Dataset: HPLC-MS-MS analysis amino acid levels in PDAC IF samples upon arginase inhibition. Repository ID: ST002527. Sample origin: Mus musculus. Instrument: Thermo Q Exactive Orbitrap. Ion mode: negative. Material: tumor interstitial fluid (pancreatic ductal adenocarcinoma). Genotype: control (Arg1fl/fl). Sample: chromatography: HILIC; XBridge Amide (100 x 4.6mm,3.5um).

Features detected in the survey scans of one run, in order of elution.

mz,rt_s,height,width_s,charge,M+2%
180.0417,495,4.0e4,23,-,-
102.0559,496,4.4e5,16,-,-
366.1095,496,4.2e5,12,-,-
309.0829,496,4.1e5,10,1,-
337.0544,496,3.7e5,14,1,-
182.0321,496,3.1e5,9,-,-
359.1198,496,2.2e5,10,-,-
408.1452,496,2.1e5,10,-,-
88.8491,496,2.0e5,14,-,-
92.0345,496,1.8e5,14,-,-
218.0670,496,1.6e5,9,-,-
187.1092,496,1.2e5,12,-,-
217.0190,496,9.8e4,12,-,-
205.0527,496,9.1e4,13,-,-
107.0349,496,8.7e4,13,-,-
215.3638,496,8.2e4,10,-,-
283.1036,496,8.0e4,9,-,-
179.3076,496,7.7e4,9,-,-
255.0720,496,5.5e4,9,-,-
157.0870,496,5.2e4,50,-,-
223.9969,496,4.8e4,9,-,-
208.9346,496,4.7e4,24,-,-
217.0123,496,4.3e4,16,-,-
127.9991,496,3.4e4,9,-,-
227.0050,496,3.2e4,7,-,-
227.0037,496,3.1e4,19,-,-
275.0538,498,4.2e5,12,1,32
120.0125,498,4.0e5,14,-,-
125.0244,498,3.0e5,14,-,-
132.9465,498,2.7e5,23,-,-
371.0835,498,1.9e5,13,-,-
300.0760,498,1.9e5,9,-,-
321.0806,498,1.9e5,13,-,-
95.0138,498,1.8e5,12,-,-
207.0509,498,1.5e5,26,-,-
222.0617,498,1.4e5,10,-,-
283.0299,498,1.0e5,10,-,-
134.9436,498,9.9e4,23,-,-
141.0227,498,9.6e4,30,-,-
326.0589,498,4.8e4,9,-,-
215.6922,498,4.1e4,10,-,-
320.9971,498,3.6e4,12,-,-
179.5574,498,3.4e4,9,-,-
116.9726,499,5.9e5,23,-,-
295.0671,499,4.6e5,9,1,-
124.0196,499,2.0e5,13,-,-
118.9694,499,1.6e5,17,-,-
89.0350,499,1.4e5,23,-,-
156.0014,499,1.2e5,34,-,-
214.9492,499,1.1e5,13,-,-
178.9916,499,9.6e4,14,-,-
172.9581,499,8.9e4,27,-,-
94.9250,499,8.5e4,27,-,-
197.0068,499,7.6e4,7,-,-
178.0754,499,6.9e4,7,-,-
261.0594,499,5.6e4,7,-,-
224.0858,499,5.4e4,20,-,-
304.0827,499,5.3e4,12,-,-
419.0576,499,4.7e4,9,-,-
286.0605,499,3.6e4,7,-,-
112.9224,499,3.3e4,32,-,-
212.0853,499,3.2e4,9,-,-
71.0156,499,3.2e4,13,-,-
188.0566,501,4.4e5,10,-,-
297.2435,501,7.3e4,80,-,-
245.1142,501,6.1e4,10,-,-
108.9020,501,5.9e4,20,-,-
97.0293,501,5.2e4,10,-,-
194.9765,501,5.1e4,20,-,-
92.0345,502,1.8e5,10,-,-
238.0932,502,1.4e5,17,-,-
141.0112,502,9.1e4,27,-,-
195.3373,502,5.5e4,14,-,-
110.8990,502,5.4e4,13,-,-
159.0775,502,4.3e4,17,-,-
194.7636,502,2.9e4,14,-,-
297.0828,504,6.3e5,12,1,-
308.0988,504,3.8e5,13,1,-
375.1148,504,2.6e5,10,1,-
116.8877,504,1.1e5,14,-,-
288.0759,504,1.1e5,14,-,-
126.9051,504,6.6e4,30,-,-
144.9735,504,3.7e4,7,-,-
139.0014,504,3.2e4,7,-,-
117.0228,505,7.0e5,13,-,-
116.9843,505,3.1e5,11,-,-
117.2835,505,1.3e5,4,-,-
257.0432,505,7.7e4,15,-,-
236.9782,505,7.0e4,9,-,-
119.0257,505,5.0e4,14,-,-
207.0146,505,4.2e4,9,-,-
94.0298,505,3.5e4,13,-,-
241.2173,505,2.4e4,13,-,-
116.7557,506,1.6e5,13,-,-
199.0224,506,1.4e5,10,-,-
117.6106,506,6.5e4,11,-,-
158.9951,506,6.1e4,59,-,-
116.4320,506,5.9e4,11,-,-
387.0786,506,5.2e4,12,-,-
190.9520,506,4.2e4,6,-,-
127.8975,506,4.2e4,21,-,-
357.1043,506,3.7e4,9,-,-
116.7540,508,8.1e4,12,-,-
136.9912,508,7.3e4,66,-,-
174.9780,508,7.3e4,9,-,-
268.1041,508,6.0e4,12,-,-
257.0280,508,5.8e4,9,-,-
310.1147,508,4.2e4,9,-,-
73.0464,508,3.7e4,10,-,-
141.0623,508,3.6e4,33,-,-
106.0409,508,3.6e4,14,-,-
417.0264,508,3.0e4,9,-,-
223.9967,508,2.3e4,7,-,-
173.0931,509,3.0e5,13,-,-
117.2855,509,1.3e5,7,-,-
132.8679,509,1.1e5,10,-,-
89.2009,509,1.1e5,32,-,-
63.9624,509,8.8e4,13,-,-
231.0623,509,4.6e4,9,-,-
110.0084,509,4.3e4,9,-,-
116.0255,509,3.9e4,27,-,-
156.0305,509,3.3e4,11,-,-
285.2708,509,3.0e4,9,-,-
203.0560,509,2.8e4,11,-,-
309.0464,511,2.9e5,11,1,-
291.0358,511,1.0e5,9,-,-
134.8947,511,9.6e4,16,-,-
206.1033,511,8.5e4,11,-,-
174.0501,511,7.7e4,4,-,-
94.9807,511,7.5e4,55,-,-
365.1361,511,7.2e4,14,-,-
190.0246,511,6.5e4,11,-,-
169.8775,511,5.6e4,19,-,-
243.0623,511,3.8e4,10,-,-
353.0597,511,3.8e4,7,-,-
91.0507,511,3.6e4,9,-,-
76.0122,511,3.2e4,12,-,-
146.0823,512,5.8e5,13,1,-
170.0435,512,3.9e5,13,-,-
186.0175,512,3.0e5,11,-,-
88.0374,512,2.3e5,10,-,-
89.1129,512,1.9e5,9,-,-
291.1675,512,1.7e5,10,-,-
352.9972,512,1.0e5,11,-,-
310.1257,512,8.3e4,9,-,-
249.1455,512,6.8e4,9,-,-
354.9943,512,6.7e4,9,-,-
257.0657,512,6.0e4,6,-,-
134.8653,512,5.4e4,38,-,-
175.0724,512,4.6e4,9,-,-
138.9877,512,4.0e4,23,-,-
89.4181,512,4.0e4,14,-,-
117.6124,512,3.9e4,11,-,-
157.0058,512,3.7e4,9,-,-
142.0410,512,3.4e4,25,-,-
136.8918,512,2.9e4,11,-,-
144.0302,512,2.5e4,13,-,-
212.0653,514,3.5e5,13,-,-
299.0876,514,1.3e5,10,-,-
114.0195,514,7.8e4,10,-,-
184.0284,514,7.3e4,11,-,-
130.9573,514,6.3e4,20,-,-
356.9930,514,4.2e4,9,-,-
194.9793,514,3.9e4,20,-,-
228.0642,514,3.5e4,7,-,-
241.0918,514,3.3e4,14,-,-
298.1144,515,4.0e5,7,-,-
303.1250,515,2.3e5,9,-,-
166.0389,515,1.8e5,10,-,-
131.0593,515,1.3e5,10,-,-
283.1135,515,1.2e5,9,-,-
196.0746,515,1.1e5,11,-,-
188.0208,515,1.0e5,11,-,-
203.9947,515,6.3e4,10,-,-
141.0128,515,5.7e4,16,-,-
190.0176,515,4.7e4,14,-,-
155.0464,515,4.1e4,14,-,-
196.9941,515,2.8e4,9,-,-
205.0717,515,2.7e4,14,-,-
228.0392,516,2.7e5,13,-,-
72.0092,516,2.3e5,16,-,-
177.0405,516,2.1e5,26,-,-
261.1315,516,1.5e5,10,-,-
310.0782,516,1.3e5,4,-,-
253.0499,516,1.1e5,10,-,-
160.0252,516,9.1e4,8,-,-
119.0480,516,8.5e4,9,-,-
261.0961,516,7.8e4,4,-,-
166.0147,516,7.6e4,20,-,-
271.1026,516,6.5e4,6,-,-
264.1015,516,6.2e4,6,-,-
253.0565,516,5.0e4,14,-,-
168.0361,516,5.0e4,9,-,-
292.0863,516,4.3e4,9,-,-
214.0390,516,3.9e4,6,-,-
86.0252,516,2.2e4,11,-,-
122.0581,518,5.5e5,13,-,-
88.0377,518,3.2e5,9,-,-
131.0462,518,1.6e5,9,-,-
122.0644,518,1.2e5,12,-,-
